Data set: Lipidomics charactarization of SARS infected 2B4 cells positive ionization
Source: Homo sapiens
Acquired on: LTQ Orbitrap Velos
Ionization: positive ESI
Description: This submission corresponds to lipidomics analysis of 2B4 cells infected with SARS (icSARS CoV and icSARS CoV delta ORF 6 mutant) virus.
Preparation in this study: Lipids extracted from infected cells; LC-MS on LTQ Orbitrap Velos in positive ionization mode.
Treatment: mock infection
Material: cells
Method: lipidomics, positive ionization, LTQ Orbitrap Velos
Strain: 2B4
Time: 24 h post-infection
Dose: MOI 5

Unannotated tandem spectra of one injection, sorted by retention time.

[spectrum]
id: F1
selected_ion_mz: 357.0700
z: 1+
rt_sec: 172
  339.212 | 100
  269.094 | 68
  267.132 | 35
  340.222 | 29
  245.175 | 28
  321.263 | 19
  268.049 | 18
  349.058 | 17
  313.197 | 13
  301.196 | 13
  287.108 | 13
  297.167 | 12
  341.110 | 11
  327.112 | 11
  115.073 | 10
  300.183 | 9
  326.400 | 9
  315.178 | 8

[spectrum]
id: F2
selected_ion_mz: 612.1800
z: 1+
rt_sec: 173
  357.065 | 100
  355.067 | 62
  182.082 | 38
  356.067 | 38
  285.007 | 34
  221.082 | 23
  287.004 | 21
  595.113 | 19
  239.092 | 15
  299.060 | 14
  149.043 | 14
  286.008 | 14
  301.055 | 13
  223.079 | 12
  281.050 | 11
  402.981 | 10
  183.066 | 9
  283.048 | 9

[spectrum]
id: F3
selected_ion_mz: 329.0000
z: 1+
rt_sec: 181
  252.947 | 100
  311.222 | 69
  250.957 | 57
  174.971 | 11
  312.185 | 7
  293.134 | 7
  283.159 | 6
  310.365 | 5
  269.163 | 5
  301.192 | 4
  319.185 | 4
  273.147 | 4
  285.211 | 4
  229.222 | 4
  201.119 | 3
  185.132 | 3
  199.079 | 3
  176.962 | 3

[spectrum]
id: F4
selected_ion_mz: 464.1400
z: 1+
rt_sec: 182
  404.936 | 100
  180.782 | 39
  284.685 | 35
  139.142 | 32
  217.838 | 31
  305.766 | 29

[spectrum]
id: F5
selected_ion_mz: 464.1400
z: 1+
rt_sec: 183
  447.181 | 100
  446.093 | 79
  455.284 | 28
  458.230 | 9
  428.280 | 7
  456.368 | 7
  422.139 | 7
  420.223 | 6
  421.509 | 6
  197.016 | 5
  398.265 | 5
  429.279 | 5
  458.999 | 5
  449.975 | 4
  361.192 | 3
  453.002 | 3
  404.983 | 3
  419.256 | 3

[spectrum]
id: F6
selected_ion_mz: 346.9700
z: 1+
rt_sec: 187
  329.073 | 100
  108.090 | 12
  303.109 | 6
  287.191 | 5
  337.872 | 5
  239.060 | 5
  311.114 | 4
  330.087 | 4
  273.212 | 4
  318.180 | 3
  319.325 | 3
  305.073 | 3
  290.248 | 3
  330.985 | 3
  315.285 | 2
  240.084 | 2

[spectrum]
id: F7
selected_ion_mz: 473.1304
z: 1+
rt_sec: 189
  413.065 | 100
  431.056 | 92
  455.290 | 16
  456.121 | 8
  464.124 | 5
  417.155 | 3
  454.269 | 3
  464.804 | 3

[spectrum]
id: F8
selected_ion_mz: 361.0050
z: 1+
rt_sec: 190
  343.048 | 100
  326.906 | 88
  317.161 | 19
  342.207 | 15
  344.126 | 13
  344.992 | 9
  238.997 | 7
  325.200 | 7
  351.697 | 5
  273.123 | 5
  299.139 | 5
  333.191 | 5
  269.213 | 4
  300.190 | 4
  301.036 | 3
  328.152 | 3
  276.974 | 3
  241.184 | 3

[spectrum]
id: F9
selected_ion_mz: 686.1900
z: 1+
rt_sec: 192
  431.080 | 100
  429.064 | 32
  430.102 | 32
  668.407 | 24
  356.998 | 13
  343.060 | 12
  669.322 | 10
  674.434 | 8
  355.064 | 7
  356.095 | 7
  341.007 | 6
  342.050 | 5
  297.155 | 4
  642.541 | 4
  222.170 | 3
  676.400 | 3
  447.160 | 3
  644.072 | 3

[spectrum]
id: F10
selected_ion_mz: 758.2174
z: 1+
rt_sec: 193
  503.123 | 100
  281.010 | 64
  429.115 | 61
  740.283 | 44
  741.314 | 34
  341.073 | 19
  299.108 | 12
  748.944 | 12
  714.537 | 11
  660.585 | 8
  355.121 | 7
  184.077 | 7
  727.383 | 7
  744.548 | 6
  722.614 | 6
  715.455 | 6
  671.417 | 6
  573.498 | 5

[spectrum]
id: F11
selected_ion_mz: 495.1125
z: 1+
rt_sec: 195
  477.203 | 100
  453.158 | 35
  451.293 | 23
  487.169 | 21
  478.158 | 20
  449.317 | 19
  377.274 | 19
  472.898 | 18
  485.720 | 16
  476.321 | 15
  434.888 | 15
  453.990 | 13
  473.888 | 11
  458.946 | 11
  486.436 | 10
  435.917 | 8
  465.040 | 8
  227.144 | 8

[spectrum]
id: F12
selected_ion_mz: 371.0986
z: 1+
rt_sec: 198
  285.008 | 100
  355.067 | 35
  91.057 | 11
  111.042 | 6
  149.045 | 5
  185.069 | 5
  268.260 | 4
  176.218 | 4

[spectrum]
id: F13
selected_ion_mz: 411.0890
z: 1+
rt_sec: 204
  393.247 | 100
  394.172 | 35
  369.253 | 32
  274.915 | 21
  402.081 | 19
  366.955 | 15
  402.749 | 14
  392.256 | 12
  375.284 | 11
  351.312 | 11
  355.153 | 8
  349.209 | 8
  368.651 | 8
  339.083 | 7
  353.209 | 7
  311.248 | 6
  313.132 | 6
  189.035 | 6

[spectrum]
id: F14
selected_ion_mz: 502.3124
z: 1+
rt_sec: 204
  205.025 | 100
  471.097 | 93
  160.178 | 90
  229.980 | 84
  368.962 | 78

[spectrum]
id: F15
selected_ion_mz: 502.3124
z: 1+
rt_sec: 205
  484.103 | 100
  485.187 | 63
  466.103 | 25
  361.152 | 24
  281.016 | 23
  415.152 | 17
  467.208 | 15
  492.956 | 15
  493.846 | 13
  486.348 | 12
  357.158 | 11
  416.942 | 10
  458.369 | 10
  221.104 | 8
  441.034 | 7
  471.280 | 7
  411.382 | 7
  457.386 | 6

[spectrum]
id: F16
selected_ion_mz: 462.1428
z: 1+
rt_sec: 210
  445.102 | 100
  444.157 | 18
  454.041 | 4
  447.037 | 3
  426.167 | 3
  443.347 | 2

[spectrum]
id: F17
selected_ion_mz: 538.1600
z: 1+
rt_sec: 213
  521.139 | 100
  505.073 | 33
  520.374 | 17
  282.998 | 11
  280.995 | 7
  281.980 | 5
  519.468 | 3
  504.135 | 2

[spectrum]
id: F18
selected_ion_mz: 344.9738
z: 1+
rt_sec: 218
  327.086 | 100
  328.951 | 17
  326.106 | 11
  328.086 | 6
  309.161 | 3
  310.128 | 3
  313.242 | 3
  301.124 | 3
  275.154 | 2

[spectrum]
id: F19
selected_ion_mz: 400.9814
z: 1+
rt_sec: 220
  383.201 | 100
  300.134 | 59
  385.991 | 42
  384.187 | 26
  301.160 | 23
  382.245 | 23
  299.123 | 22
  128.948 | 22
  392.803 | 21
  355.250 | 18
  392.173 | 18
  201.113 | 17
  365.243 | 16
  199.089 | 12
  329.170 | 11
  283.308 | 10
  324.864 | 10
  357.144 | 9

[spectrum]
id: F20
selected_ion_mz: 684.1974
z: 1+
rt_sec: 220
  359.025 | 100
  341.015 | 51
  225.041 | 36
  285.007 | 35
  221.083 | 30
  149.044 | 27
  355.066 | 20
  299.059 | 18
  239.093 | 13
  281.047 | 11
  91.057 | 11
  167.053 | 10
  400.983 | 8
  324.988 | 7
  418.997 | 6
  344.970 | 6
  223.063 | 5
  103.017 | 5

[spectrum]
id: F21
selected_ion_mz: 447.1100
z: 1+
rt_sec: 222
  361.023 | 100
  128.952 | 51
  343.013 | 46
  149.043 | 30
  174.936 | 21
  359.024 | 19
  360.026 | 14
  340.878 | 11
  167.056 | 9
  158.963 | 7
  341.011 | 6
  375.245 | 6
  252.715 | 5
  277.071 | 5
  393.191 | 5

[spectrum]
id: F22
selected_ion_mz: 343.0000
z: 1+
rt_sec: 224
  325.983 | 100
  326.986 | 99
  325.216 | 50
  240.230 | 47
  91.057 | 47
  172.921 | 41
  326.954 | 39
  313.002 | 32
  325.096 | 22
  128.952 | 20
  299.090 | 13
  325.040 | 13
  236.070 | 13
  174.831 | 12
  158.878 | 12
  235.987 | 12
  123.117 | 11
  234.795 | 11

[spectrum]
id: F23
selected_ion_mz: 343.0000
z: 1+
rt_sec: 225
  327.003 | 100
  325.144 | 49
  243.089 | 22
  312.930 | 19
  240.221 | 17
  326.328 | 15
  307.066 | 7
  324.176 | 7
  299.102 | 5
  227.216 | 3
  334.060 | 3
  174.988 | 2
  327.776 | 2
  286.171 | 2
  333.360 | 2

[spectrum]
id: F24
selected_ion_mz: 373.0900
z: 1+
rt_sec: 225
  287.004 | 100
  187.095 | 46
  357.065 | 45
  285.008 | 28
  111.043 | 13
  156.946 | 10
  91.056 | 9
  286.007 | 9
  128.146 | 5
  173.167 | 5

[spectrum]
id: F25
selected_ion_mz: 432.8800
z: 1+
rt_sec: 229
  320.898 | 100
  322.895 | 76
  415.200 | 14
  318.887 | 12
  210.889 | 9
  208.969 | 8
  344.039 | 7
  343.002 | 6
  416.246 | 5
  414.240 | 5
  345.042 | 4
  428.977 | 3
  321.872 | 3
  424.020 | 3
  397.126 | 2
  347.959 | 2

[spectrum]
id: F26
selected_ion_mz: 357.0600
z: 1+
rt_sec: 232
  268.963 | 100
  339.227 | 96
  348.423 | 42
  340.096 | 24
  115.068 | 18
  341.073 | 17
  268.048 | 16
  266.971 | 15
  283.249 | 11
  245.085 | 11
  297.167 | 11
  286.935 | 11
  350.997 | 10
  311.145 | 9
  313.250 | 9
  327.106 | 9
  262.953 | 8
  300.927 | 8

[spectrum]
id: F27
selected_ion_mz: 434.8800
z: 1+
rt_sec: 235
  417.242 | 100
  322.865 | 93
  324.879 | 29
  320.905 | 28
  418.283 | 23
  416.170 | 19
  405.174 | 10
  426.387 | 10
  210.935 | 8
  404.216 | 7
  298.916 | 5
  281.281 | 4
  346.055 | 4
  407.207 | 3
  379.217 | 3
  208.959 | 3
  263.322 | 3
  391.272 | 3

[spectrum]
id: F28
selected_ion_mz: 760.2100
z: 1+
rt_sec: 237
  505.133 | 100
  742.588 | 44
  283.017 | 35
  281.015 | 34
  429.097 | 27
  431.137 | 27
  184.065 | 21
  715.047 | 21
  743.845 | 20
  430.123 | 18
  503.148 | 16
  504.139 | 15
  357.113 | 15
  355.052 | 14
  416.071 | 14
  575.654 | 13
  282.078 | 13
  606.698 | 13

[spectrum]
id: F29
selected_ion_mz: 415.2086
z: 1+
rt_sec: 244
  119.043 | 100
  397.188 | 33
  295.056 | 30
  133.017 | 18
  327.006 | 13
  371.260 | 11
  406.148 | 10
  177.034 | 10
  265.067 | 8
  406.775 | 7
  277.177 | 7
  221.105 | 7
  279.132 | 6
  309.174 | 6
  127.042 | 6
  398.017 | 5
  89.100 | 4
  300.973 | 4

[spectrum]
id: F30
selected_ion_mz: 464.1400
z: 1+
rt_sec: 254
  447.106 | 100
  446.092 | 69
  416.050 | 14
  455.000 | 10
  455.761 | 8
  404.145 | 8
  428.395 | 5
  379.996 | 4
  420.250 | 4
  429.254 | 4
  378.907 | 4
  453.130 | 4
  405.041 | 3
  442.375 | 3
  314.168 | 3
  411.818 | 3
  427.320 | 3
  457.943 | 3

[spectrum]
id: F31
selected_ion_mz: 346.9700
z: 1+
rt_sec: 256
  329.082 | 100
  108.027 | 14
  330.269 | 10
  318.237 | 8
  311.221 | 7
  328.190 | 5
  197.091 | 5
  247.147 | 5
  287.058 | 4
  317.153 | 4
  283.038 | 4
  319.253 | 4
  301.208 | 4
  153.152 | 3
  240.077 | 3
  249.224 | 2
  223.164 | 2
  340.984 | 2

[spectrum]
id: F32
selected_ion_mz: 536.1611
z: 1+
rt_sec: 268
  299.060 | 100
  281.049 | 65
  149.044 | 44
  415.033 | 34
  344.974 | 24
  359.026 | 15
  167.054 | 14
  223.062 | 10
  221.083 | 10
  341.015 | 7
  239.093 | 5
  520.915 | 4
  225.041 | 4
  326.962 | 3

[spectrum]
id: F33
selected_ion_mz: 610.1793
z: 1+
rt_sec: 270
  355.067 | 100
  285.007 | 36
  221.083 | 28
  299.059 | 19
  239.093 | 14
  281.049 | 13
  149.044 | 12
  400.981 | 11
  415.033 | 7
  418.992 | 6
  344.973 | 5
  167.054 | 4
  91.057 | 3
  268.977 | 2

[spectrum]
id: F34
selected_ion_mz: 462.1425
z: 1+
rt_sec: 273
  445.117 | 100
  444.130 | 23
  453.397 | 6
  432.295 | 5
  418.192 | 4
  401.288 | 3
  440.164 | 3
  427.270 | 3
  194.884 | 2
  429.070 | 2
  409.250 | 2
  420.205 | 2
  403.931 | 2

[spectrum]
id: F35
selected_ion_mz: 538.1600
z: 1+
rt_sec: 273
  301.056 | 100
  299.059 | 92
  149.044 | 74
  417.031 | 64
  283.046 | 61
  281.049 | 57
  300.060 | 40
  346.971 | 32
  282.049 | 26
  167.054 | 25
  361.023 | 21
  151.040 | 19
  521.912 | 19
  344.974 | 13
  221.082 | 13
  460.947 | 12
  345.974 | 11
  522.910 | 11

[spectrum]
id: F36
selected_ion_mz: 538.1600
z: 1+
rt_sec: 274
  521.119 | 100
  505.088 | 38
  520.051 | 14
  282.990 | 11
  281.000 | 7
  521.801 | 5
  281.998 | 4
  529.112 | 2

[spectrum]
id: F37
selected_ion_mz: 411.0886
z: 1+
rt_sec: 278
  393.131 | 100
  369.124 | 32
  394.129 | 25
  402.114 | 22
  407.472 | 14
  375.374 | 12
  383.314 | 11
  367.213 | 10
  274.863 | 9
  318.988 | 7
  337.271 | 7
  402.788 | 6
  365.238 | 6
  351.187 | 6
  381.300 | 6
  379.366 | 6
  325.201 | 5
  273.013 | 5

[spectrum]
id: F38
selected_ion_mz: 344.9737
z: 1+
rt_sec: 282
  327.089 | 100
  328.165 | 62
  329.025 | 17
  326.126 | 8
  309.209 | 3
  317.217 | 2
  299.220 | 2
  313.178 | 2

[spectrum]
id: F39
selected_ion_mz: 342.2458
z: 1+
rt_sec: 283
  325.189 | 100
  326.942 | 15
  324.145 | 13
  295.151 | 6
  296.226 | 5
  313.016 | 3
  307.224 | 3
  239.174 | 2

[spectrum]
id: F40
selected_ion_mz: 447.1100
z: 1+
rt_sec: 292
  431.102 | 100
  429.128 | 23
  430.365 | 15
  417.231 | 9
  175.020 | 3
  343.073 | 3
  403.188 | 2
  401.328 | 2

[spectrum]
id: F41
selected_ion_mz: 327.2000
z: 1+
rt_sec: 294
  133.035 | 100
  250.964 | 97
  309.146 | 59
  177.065 | 57
  221.071 | 39
  239.131 | 25
  310.151 | 24
  89.078 | 23
  283.137 | 22
  265.148 | 10
  174.936 | 9
  222.167 | 5
  267.189 | 4
  281.261 | 4
  291.148 | 3
  253.191 | 3
  311.176 | 2
  297.093 | 2

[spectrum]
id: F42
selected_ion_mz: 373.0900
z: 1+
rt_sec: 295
  357.101 | 100
  356.343 | 23
  355.165 | 18
  313.217 | 4
  187.152 | 2
  227.153 | 2
  267.212 | 2
  358.164 | 2
  329.202 | 2

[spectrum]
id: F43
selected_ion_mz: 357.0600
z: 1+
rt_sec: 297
  339.122 | 100
  340.158 | 48
  269.077 | 41
  348.788 | 26
  267.133 | 15
  347.835 | 12
  286.893 | 10
  227.213 | 9
  268.119 | 8
  311.075 | 8
  327.220 | 8
  313.179 | 7
  329.124 | 7
  297.168 | 6
  245.248 | 6
  283.319 | 6
  341.097 | 5
  300.206 | 5

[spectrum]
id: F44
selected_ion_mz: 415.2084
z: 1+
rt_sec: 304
  119.026 | 100
  397.151 | 54
  295.155 | 36
  398.161 | 25
  406.100 | 20
  406.716 | 14
  326.983 | 14
  309.122 | 8
  133.010 | 7
  277.147 | 7
  126.995 | 6
  371.202 | 5
  385.288 | 5
  300.858 | 5
  379.254 | 4
  177.033 | 4
  265.187 | 4
  91.075 | 4

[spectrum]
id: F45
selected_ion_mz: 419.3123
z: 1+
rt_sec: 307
  401.127 | 100
  389.203 | 54
  402.093 | 52
  275.112 | 45
  363.124 | 31
  391.973 | 31
  377.950 | 24
  378.788 | 22
  127.106 | 19
  317.801 | 19
  293.198 | 16
  359.189 | 16
  376.915 | 15
  221.227 | 13
  265.199 | 10
  307.014 | 10
  403.034 | 10
  289.202 | 9

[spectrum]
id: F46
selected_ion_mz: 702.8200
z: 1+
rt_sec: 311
  360.911 | 100
  342.901 | 67
  248.915 | 52
  230.905 | 27
  266.926 | 22
  324.890 | 16
  378.921 | 14
  454.897 | 8
  284.936 | 2
  436.889 | 2

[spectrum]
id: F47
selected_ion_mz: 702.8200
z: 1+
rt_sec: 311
  608.808 | 100
  418.865 | 48
  626.779 | 19
  436.844 | 5
  685.777 | 5
  661.843 | 4
  324.877 | 4

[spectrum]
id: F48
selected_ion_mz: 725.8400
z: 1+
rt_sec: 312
  684.801 | 100
  708.774 | 27
  702.761 | 20
  631.791 | 3
  707.525 | 2

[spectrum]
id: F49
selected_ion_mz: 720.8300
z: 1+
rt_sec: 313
  703.825 | 100
  626.782 | 22
  436.873 | 16
  702.636 | 10
  644.854 | 5
  711.505 | 5
  607.238 | 3
  606.503 | 3
  454.953 | 3
  625.799 | 2

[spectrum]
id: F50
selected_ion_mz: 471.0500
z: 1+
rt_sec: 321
  336.981 | 100
  240.999 | 81
  222.989 | 75
  174.968 | 61
  357.061 | 42
  192.979 | 34
  211.004 | 31
  355.045 | 27
  267.030 | 21
  237.020 | 16
  296.033 | 16
  279.030 | 15
  337.035 | 15
  325.034 | 15
  144.958 | 15
  339.051 | 14
  186.968 | 13
  253.014 | 12

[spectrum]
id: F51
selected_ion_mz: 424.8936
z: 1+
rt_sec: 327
  158.910 | 100
  407.090 | 24
  406.091 | 15
  330.935 | 8
  408.046 | 8
  383.808 | 7
  310.988 | 6
  415.446 | 4
  389.068 | 3
  388.115 | 3
  310.155 | 2
  419.111 | 2

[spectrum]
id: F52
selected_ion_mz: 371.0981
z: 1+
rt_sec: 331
  285.007 | 100
  355.066 | 38
  301.115 | 18
  133.085 | 17
  195.097 | 12
  91.057 | 11
  268.976 | 7
  299.059 | 5
  165.087 | 4
  163.071 | 4
  281.050 | 4
  335.213 | 4
  149.043 | 3
  266.995 | 3
  271.150 | 3
  177.111 | 3
  151.070 | 2

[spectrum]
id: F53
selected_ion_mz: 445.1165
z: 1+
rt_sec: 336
  429.092 | 100
  403.843 | 14
  427.192 | 13
  158.969 | 7
  428.264 | 7
  340.994 | 4
  350.951 | 3
  415.204 | 2
  421.878 | 2
  331.063 | 2

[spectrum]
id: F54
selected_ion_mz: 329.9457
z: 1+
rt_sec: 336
  312.015 | 100
  163.071 | 87
  96.994 | 81
  312.108 | 79
  98.984 | 67
  294.990 | 63
  311.238 | 33
  180.011 | 31
  270.974 | 30
  149.062 | 30
  311.939 | 30
  147.046 | 29
  311.039 | 27
  151.071 | 24
  269.974 | 22
  311.122 | 21
  175.077 | 19
  294.098 | 16

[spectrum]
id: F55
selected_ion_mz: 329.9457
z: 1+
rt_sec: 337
  312.046 | 100
  288.887 | 35
  311.204 | 33
  313.064 | 20
  320.827 | 6
  252.068 | 6
  254.047 | 6
  163.078 | 6
  269.210 | 4
  306.997 | 4
  298.052 | 3
  299.184 | 3
  250.727 | 3
  295.197 | 3
  294.236 | 3
  284.082 | 3
  252.973 | 3
  283.006 | 2

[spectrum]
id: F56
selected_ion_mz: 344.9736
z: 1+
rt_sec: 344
  327.098 | 100
  328.098 | 24
  326.199 | 17
  250.874 | 14
  328.948 | 11
  309.172 | 6
  231.034 | 5
  285.173 | 4
  299.187 | 3
  248.959 | 3
  275.134 | 3
  273.233 | 3
  267.153 | 3
  173.135 | 3
  313.208 | 3
  213.179 | 3
  301.023 | 3
  315.091 | 2

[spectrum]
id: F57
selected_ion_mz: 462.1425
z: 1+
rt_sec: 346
  444.023 | 100
  402.959 | 96
  291.936 | 65
  362.907 | 63
  404.940 | 52
  119.085 | 36
  386.874 | 34
  426.998 | 22
  309.947 | 21
  385.929 | 20
  292.887 | 19
  420.969 | 19
  367.915 | 17
  368.858 | 15
  344.895 | 15
  268.920 | 14
  274.876 | 13
  359.027 | 12

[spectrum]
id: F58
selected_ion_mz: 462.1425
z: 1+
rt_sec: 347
  445.033 | 100
  444.009 | 41
  367.872 | 31
  420.823 | 19
  453.008 | 13
  427.110 | 13
  385.925 | 7
  432.286 | 6
  347.968 | 6
  445.854 | 6
  402.983 | 5
  402.255 | 4
  368.905 | 4
  416.231 | 3
  119.080 | 2
  418.172 | 2
  421.941 | 2
  439.927 | 2

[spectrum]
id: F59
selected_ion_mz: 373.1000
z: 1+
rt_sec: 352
  287.004 | 100
  357.065 | 52
  285.008 | 24
  91.057 | 18
  286.007 | 17
  270.972 | 7
  268.994 | 5
  301.058 | 5
  109.101 | 4
  283.047 | 4
  187.094 | 4
  341.031 | 3
  93.054 | 3
  149.043 | 2
  337.234 | 2
  151.041 | 2

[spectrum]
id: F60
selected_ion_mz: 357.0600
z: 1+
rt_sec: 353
  287.004 | 100
  286.008 | 39
  285.007 | 35
  357.065 | 26
  91.057 | 23
  270.973 | 8
  268.994 | 6
  269.976 | 4
  93.053 | 4
  341.034 | 3
  266.996 | 3
  92.056 | 3
  267.997 | 3
